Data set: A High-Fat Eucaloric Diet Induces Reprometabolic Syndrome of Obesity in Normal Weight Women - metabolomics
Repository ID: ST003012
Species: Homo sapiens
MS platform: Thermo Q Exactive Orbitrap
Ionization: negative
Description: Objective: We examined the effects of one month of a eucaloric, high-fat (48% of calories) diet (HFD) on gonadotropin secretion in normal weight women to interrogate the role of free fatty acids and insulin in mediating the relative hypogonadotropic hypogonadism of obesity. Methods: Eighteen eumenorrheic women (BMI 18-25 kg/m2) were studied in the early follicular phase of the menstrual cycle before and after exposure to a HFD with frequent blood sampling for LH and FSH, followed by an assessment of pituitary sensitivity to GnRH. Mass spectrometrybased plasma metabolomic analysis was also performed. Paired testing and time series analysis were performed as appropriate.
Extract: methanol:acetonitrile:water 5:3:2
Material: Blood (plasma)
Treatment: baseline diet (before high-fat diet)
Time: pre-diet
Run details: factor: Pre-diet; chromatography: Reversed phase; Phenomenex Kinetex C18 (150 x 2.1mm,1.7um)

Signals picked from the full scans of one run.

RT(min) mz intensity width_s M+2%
2.20 792.578 1.5e5 21 -
2.20 431.177 1.2e5 5 -
2.20 505.160 1.1e5 9 -
2.20 521.388 1.1e5 18 -
2.20 225.149 9.9e4 3 -
2.20 491.144 9.5e4 9 -
2.20 129.975 7.1e4 15 -
2.20 445.191 6.1e4 2 -
2.20 345.283 4.9e4 3 -
2.21 223.134 1.1e5 2 -
2.21 257.212 8.9e4 3 -
2.21 653.359 7.7e4 4 -
2.21 343.268 7.5e4 17 -
2.21 129.029 5.1e4 3 -
2.21 267.197 4.9e4 2 -
2.21 307.194 1.9e5 11 -
2.21 255.197 1.9e5 8 -
2.21 852.568 1.8e5 25 -
2.21 116.924 7.0e4 3 -
2.21 116.931 5.7e4 2 -
2.22 257.176 3.8e5 2 -
2.22 241.181 2.9e5 8 -
2.22 840.576 1.3e5 23 -
2.22 411.385 1.1e5 5 -
2.22 467.252 9.9e4 30 -
2.22 421.300 9.1e4 19 -
2.22 617.483 6.7e4 15 -
2.22 437.291 3.9e5 3 -
2.22 426.188 2.9e5 15 -
2.22 866.584 2.2e5 20 -
2.22 504.164 2.0e5 10 -
2.22 315.254 1.1e5 4 -
2.22 531.248 1.0e5 19 -
2.22 487.273 8.1e4 1 -
2.22 728.552 7.3e4 17 -
2.22 329.234 6.3e4 9 -
2.22 785.671 5.9e4 5 -
2.22 594.375 5.3e4 5 -
2.23 223.028 7.0e4 3 -
2.23 459.273 6.8e4 2 -
2.23 126.030 6.3e4 3 -
2.23 367.225 1.1e5 11 -
2.23 299.223 9.6e4 3 -
2.23 453.323 7.8e4 2 -
2.23 535.405 6.2e4 5 -
2.23 752.560 6.0e4 7 -
2.23 793.548 5.8e4 5 -
2.23 116.931 5.7e4 3 -
2.24 405.305 3.3e5 14 -
2.24 890.592 2.2e5 21 -
2.24 449.295 1.9e5 10 -
2.24 477.344 1.9e5 2 -
2.24 390.277 1.1e5 18 -
2.24 842.591 9.7e4 12 -
2.24 579.411 8.8e4 1 -
2.24 724.529 8.1e4 18 -
2.24 343.171 7.1e4 13 -
2.24 84.019 5.2e4 3 -
2.24 501.435 1.8e5 2 -
2.24 239.126 1.6e5 1 -
2.24 611.405 1.2e5 10 -
2.24 427.182 1.1e5 14 -
2.24 293.213 1.1e5 7 -
2.24 701.534 7.5e4 13 -
2.24 327.218 7.4e4 2 -
2.24 146.965 5.3e4 3 -
2.25 221.154 1.7e5 3 -
2.25 267.197 9.6e4 4 -
2.25 205.109 7.9e4 7 -
2.25 72.992 6.2e4 7 -
2.26 295.228 2.4e5 3 -
2.26 106.036 1.5e5 5 -
2.26 173.065 9.2e4 6 -
2.26 240.089 7.7e4 2 -
2.26 126.066 7.2e4 3 -
2.26 226.073 7.0e4 3 -
2.26 126.030 5.1e4 2 -
2.27 341.174 1.8e5 13 -
2.27 253.181 8.2e4 1 -
2.27 171.102 6.8e4 7 -
2.29 321.244 3.0e5 2 -
2.29 545.264 1.4e5 22 -
2.29 87.839 1.0e5 22 -
2.29 818.590 1.0e5 18 -
2.29 587.239 9.6e4 11 -
2.29 431.319 8.3e4 6 -
2.29 723.518 7.4e4 21 -
2.29 841.580 6.7e4 7 -
2.29 375.319 6.5e4 3 -
2.29 612.406 5.8e4 3 -
2.29 347.262 5.6e4 2 -
2.29 196.062 3.7e5 3 -
2.29 169.051 3.7e5 4 -
2.29 191.093 3.6e5 3 -
2.29 266.116 3.3e5 3 -
2.29 224.094 3.2e5 3 -
2.29 214.109 3.2e5 3 -
2.29 252.100 3.1e5 4 -
2.29 197.083 3.0e5 3 -
2.29 187.098 3.0e5 4 -
2.29 251.105 2.9e5 3 -
2.29 202.109 2.8e5 3 -
2.29 241.121 2.7e5 4 -
2.29 243.100 2.7e5 3 -
2.29 230.105 2.7e5 3 -
2.29 175.098 2.5e5 4 -
2.29 226.110 2.4e5 3 -
2.29 254.116 2.3e5 4 -
2.29 264.101 2.3e5 3 -
2.29 253.121 2.2e5 4 -
2.29 255.100 2.1e5 3 -
2.29 229.084 2.1e5 3 -
2.29 160.087 2.0e5 5 -
2.29 223.074 1.9e5 3 -
2.29 163.098 1.8e5 3 -
2.29 280.132 1.7e5 3 -
2.29 228.100 1.7e5 4 -
2.29 229.121 1.6e5 3 -
2.29 190.109 1.5e5 3 -
2.29 148.087 1.4e5 3 -
2.29 305.127 1.4e5 3 -
2.29 293.127 1.4e5 4 -
2.29 215.093 1.4e5 6 -
2.29 173.057 1.3e5 5 -
2.29 147.055 1.3e5 4 -
2.29 145.059 1.2e5 3 -
2.29 141.066 1.2e5 5 -
2.29 238.110 1.0e5 5 -
2.29 147.074 1.0e5 6 -
2.29 213.078 9.8e4 5 -
2.29 168.077 9.7e4 2 -
2.29 192.088 9.5e4 6 -
2.29 246.100 9.4e4 5 -
2.29 244.084 9.0e4 6 -
2.29 290.116 8.8e4 3 -
2.29 270.111 8.8e4 6 -
2.29 137.054 8.5e4 5 -
2.29 244.120 8.3e4 4 -
2.29 215.068 8.0e4 3 -
2.29 162.030 7.9e4 3 -
2.29 169.061 7.9e4 10 -
2.29 172.087 7.6e4 4 -
2.29 231.089 7.2e4 5 -
2.29 139.061 6.8e4 10 -
2.29 124.058 6.6e4 8 -
2.29 216.125 6.4e4 3 -
2.30 160.051 3.6e5 4 -
2.30 164.082 3.3e5 4 -
2.30 215.105 3.2e5 3 -
2.30 155.035 3.1e5 4 -
2.30 122.071 3.0e5 3 -
2.30 203.093 2.9e5 3 -
2.30 100.998 2.7e5 2 -
2.30 174.066 2.6e5 3 -
2.30 117.045 2.6e5 3 -
2.30 112.050 2.3e5 3 -
2.30 218.104 2.1e5 4 -
2.30 192.077 1.9e5 3 -
2.30 152.082 1.8e5 2 -
2.30 176.082 1.8e5 3 -
2.30 247.170 1.8e5 2 -
2.30 131.060 1.6e5 3 -
2.30 199.098 1.6e5 3 -
2.30 92.032 1.6e5 3 -
2.30 137.071 1.4e5 3 -
2.30 222.078 1.3e5 4 -
2.30 94.028 1.1e5 3 -
2.30 172.051 9.8e4 7 -
2.30 429.301 9.5e4 2 -
2.30 279.112 8.9e4 5 -
2.30 258.100 7.9e4 4 -
2.30 178.072 7.6e4 5 -
2.30 119.048 7.0e4 8 -
2.30 221.104 6.8e4 5 -
2.30 155.045 6.4e4 4 -
2.30 688.582 6.3e4 8 -
2.31 167.037 1.8e5 2 -
2.31 203.105 9.0e4 3 -
2.31 256.132 8.7e4 4 -
2.31 237.089 3.5e5 4 -
2.31 166.040 2.6e5 2 -
2.31 149.009 1.3e5 1 -
2.31 387.098 1.1e5 1 -
2.31 269.116 9.7e4 7 -
2.32 313.239 3.1e5 3 -
2.32 123.066 2.0e5 3 -
2.32 307.143 1.0e5 3 -
2.32 387.294 8.0e4 12 -
2.33 143.070 8.1e4 3 -
2.34 144.922 6.1e4 2 -
2.34 347.263 6.0e4 5 -
2.34 283.228 8.6e4 5 -
2.35 794.572 6.4e4 4 -
2.35 343.268 5.9e4 4 -
2.36 467.233 2.7e5 23 -
2.36 444.245 2.4e5 25 -
2.36 389.289 8.5e4 3 -
2.36 549.290 8.3e4 16 -
2.36 545.210 7.5e4 8 -
2.36 702.598 6.9e4 7 -
2.36 594.375 6.7e4 7 -
2.36 285.244 5.5e4 3 -
2.36 116.931 5.4e4 2 -
2.36 510.264 5.3e4 2 -
2.36 528.256 5.2e4 2 -
2.36 141.029 5.0e4 2 -
2.36 83.026 4.3e4 2 -
2.37 113.071 8.3e4 4 -
2.37 168.077 6.2e4 3 -
2.37 96.066 4.5e4 1 -
2.37 257.212 1.6e5 7 -
2.37 418.344 5.0e4 3 -
2.38 409.262 1.0e5 17 -
2.38 211.170 4.0e5 2 -
2.38 162.030 5.9e4 2 -
2.39 157.086 8.2e4 6 -
2.39 177.041 6.0e4 3 -
2.39 453.238 4.9e4 4 -
2.40 101.034 8.5e4 9 -
2.40 112.039 6.8e4 3 -
2.40 294.111 5.8e4 2 -
2.40 218.068 7.0e4 6 -
2.41 275.202 3.6e5 2 -
2.41 529.466 2.3e5 2 -
2.41 607.444 1.4e5 1 -
2.42 521.388 9.8e4 4 -
2.42 724.529 6.4e4 3 -
2.43 129.975 5.6e4 5 -
2.43 255.136 1.3e5 13 -
2.43 456.271 1.3e5 19 -
2.43 232.120 9.3e4 6 -
2.43 87.044 8.6e4 11 -
2.43 235.074 8.5e4 2 -
2.43 208.062 7.4e4 3 -
2.44 509.261 1.5e5 18 -
2.44 793.581 6.9e4 2 -
2.44 217.109 6.8e4 6 -
2.45 445.239 3.8e5 20 -
2.45 779.518 2.3e5 12 -
2.45 299.202 2.3e5 2 -
2.45 535.274 1.3e5 7 -
2.45 361.278 1.3e5 27 -
2.45 513.238 1.2e5 20 -
2.45 555.481 1.2e5 1 -
2.45 375.269 1.1e5 4 -
2.45 366.268 9.0e4 5 -
2.45 817.581 8.5e4 6 -
2.45 657.336 8.1e4 8 -
2.45 481.303 7.8e4 9 -
2.45 525.202 3.3e5 19 -
2.45 521.259 2.2e5 1 -
2.45 240.059 1.5e5 1 -
2.45 377.274 1.2e5 32 -
2.45 241.056 1.1e5 1 -
2.45 389.258 1.0e5 16 -
2.45 701.535 7.8e4 4 -
2.46 165.040 2.2e5 3 -
2.46 223.028 1.6e5 2 -
2.46 202.109 2.7e5 10 -
2.46 110.071 2.0e5 12 -
2.46 229.120 1.9e5 3 -
2.46 137.082 1.5e5 9 -
2.46 203.104 1.3e5 27 -
2.47 164.082 3.5e5 32 -
2.47 174.066 2.6e5 14 -
2.47 176.082 2.3e5 12 -
2.47 178.081 1.1e5 3 -
2.47 230.068 9.6e4 8 -
2.47 205.109 9.4e4 6 -
2.47 144.043 9.3e4 2 -
2.47 168.077 8.8e4 5 -
2.47 186.067 8.1e4 2 -
2.47 271.132 8.0e4 2 -
2.47 125.071 6.6e4 3 -
2.48 124.014 2.3e5 2 -
2.48 256.132 1.4e5 3 -
2.48 186.086 8.9e4 5 -
2.48 185.066 8.6e4 2 -
2.48 277.096 7.9e4 3 -
2.48 341.270 6.5e4 2 -
2.49 527.254 1.6e5 29 -
2.49 126.030 8.7e4 11 -
2.49 109.003 6.8e4 3 -
2.49 112.998 6.2e4 5 -
2.49 215.105 3.9e5 12 -
2.49 251.105 3.9e5 14 -
2.49 214.109 3.7e5 7 -
2.49 228.089 3.3e5 10 -
2.49 241.121 3.2e5 10 -
2.49 203.093 3.0e5 12 -
2.49 251.202 3.0e5 2 -
2.49 175.098 2.8e5 12 -
2.49 293.127 2.2e5 3 -
2.49 305.127 2.0e5 3 -
2.49 145.059 1.8e5 8 -
2.49 291.112 1.7e5 4 -
2.49 263.105 1.5e5 9 -
2.49 172.051 1.4e5 9 -
2.49 162.086 1.3e5 17 -
2.49 154.040 1.2e5 6 -
2.49 240.089 1.2e5 27 -
2.49 253.084 1.1e5 31 -
2.49 235.074 1.1e5 9 -
2.49 317.127 1.1e5 2 -
2.49 211.081 9.4e4 12 -
2.49 265.096 9.3e4 2 -
2.49 332.138 9.3e4 2 -
2.49 258.100 9.2e4 10 -
2.49 206.104 9.0e4 3 -
2.49 295.143 8.7e4 10 -
2.49 281.116 8.3e4 2 -
2.49 84.019 8.0e4 8 -
2.49 136.070 7.9e4 5 -
2.49 702.598 7.6e4 3 -
2.49 285.111 7.2e4 3 -
2.49 108.032 7.2e4 3 -
2.49 271.095 6.6e4 2 -
2.50 172.087 1.0e5 12 -
2.50 116.034 9.9e4 9 -
2.50 387.294 9.1e4 2 -
2.50 472.259 7.8e4 3 -
2.50 531.248 6.5e4 3 -
2.51 110.023 9.7e4 28 -
2.51 792.579 7.4e4 2 -
2.52 271.228 1.9e5 8 -
2.52 492.282 1.6e5 21 -
2.52 72.992 9.2e4 13 -
2.52 116.931 6.8e4 7 -
2.52 133.040 3.8e5 12 -
2.52 122.071 3.1e5 12 -
2.52 187.098 3.1e5 12 -
2.52 81.044 2.9e5 12 -
2.52 123.066 2.2e5 12 -
2.52 127.050 1.9e5 12 -
2.52 149.054 1.2e5 10 -
2.52 213.097 1.1e5 14 -
2.52 465.359 9.6e4 4 -
2.52 212.057 9.4e4 9 -
2.52 169.061 8.7e4 7 -
2.52 84.020 7.9e4 7 -
2.52 206.068 7.4e4 3 -
2.53 176.093 3.7e5 12 -
2.53 172.070 3.7e5 8 -
2.53 197.083 3.5e5 10 -
2.53 160.070 3.3e5 6 -
2.53 218.104 2.9e5 12 -
2.53 170.071 2.2e5 12 -
2.53 160.087 1.9e5 9 -
2.53 238.110 1.6e5 11 -
2.53 290.116 1.6e5 4 -
2.53 148.087 1.4e5 8 -
2.53 296.127 1.4e5 14 -
2.53 268.096 1.3e5 11 -
2.53 147.074 1.3e5 13 -
2.53 319.143 1.2e5 13 -
2.53 284.127 1.2e5 15 -
2.53 189.097 1.1e5 3 -
2.53 244.120 1.1e5 5 -
2.53 124.058 1.1e5 12 -
2.53 228.125 9.5e4 9 -
2.53 176.065 8.6e4 6 -
2.53 281.116 8.6e4 3 -
2.53 220.084 8.6e4 8 -
2.53 139.069 7.6e4 5 -
2.53 309.122 7.6e4 5 -
2.53 126.066 7.4e4 5 -
2.54 607.513 3.0e5 2 -
2.54 685.490 1.8e5 2 -
2.54 345.205 1.5e5 2 -
2.54 323.223 1.4e5 2 -
2.54 280.132 2.3e5 10 -
2.54 455.277 2.2e5 3 -
2.54 657.529 1.5e5 1 -
2.54 209.083 1.3e5 12 -
2.54 112.039 7.3e4 11 -
2.54 587.340 6.8e4 2 -
2.55 224.094 4.0e5 7 -
2.55 278.116 3.0e5 12 -
2.55 253.121 2.7e5 10 -
2.55 199.098 2.4e5 3 -
2.55 171.102 2.3e5 2 -
2.55 268.132 2.2e5 10 -
2.55 174.086 1.7e5 12 -
2.55 213.078 1.3e5 11 -
2.55 389.258 1.0e5 7 -
2.55 162.030 7.8e4 9 -
2.55 178.081 7.4e4 5 -
2.55 87.044 6.9e4 2 -
2.55 239.202 2.1e5 5 -
2.56 792.579 1.0e5 8 -
2.57 115.014 2.1e5 4 -
2.57 169.061 6.5e4 4 -
2.57 234.099 5.8e4 2 -
2.57 195.067 1.9e5 3 -
2.57 157.086 8.5e4 3 -
2.57 495.318 8.4e4 8 -
2.57 106.069 7.3e4 2 -
2.57 421.300 7.2e4 4 -
2.57 294.111 7.1e4 3 -
2.57 206.068 5.5e4 1 -
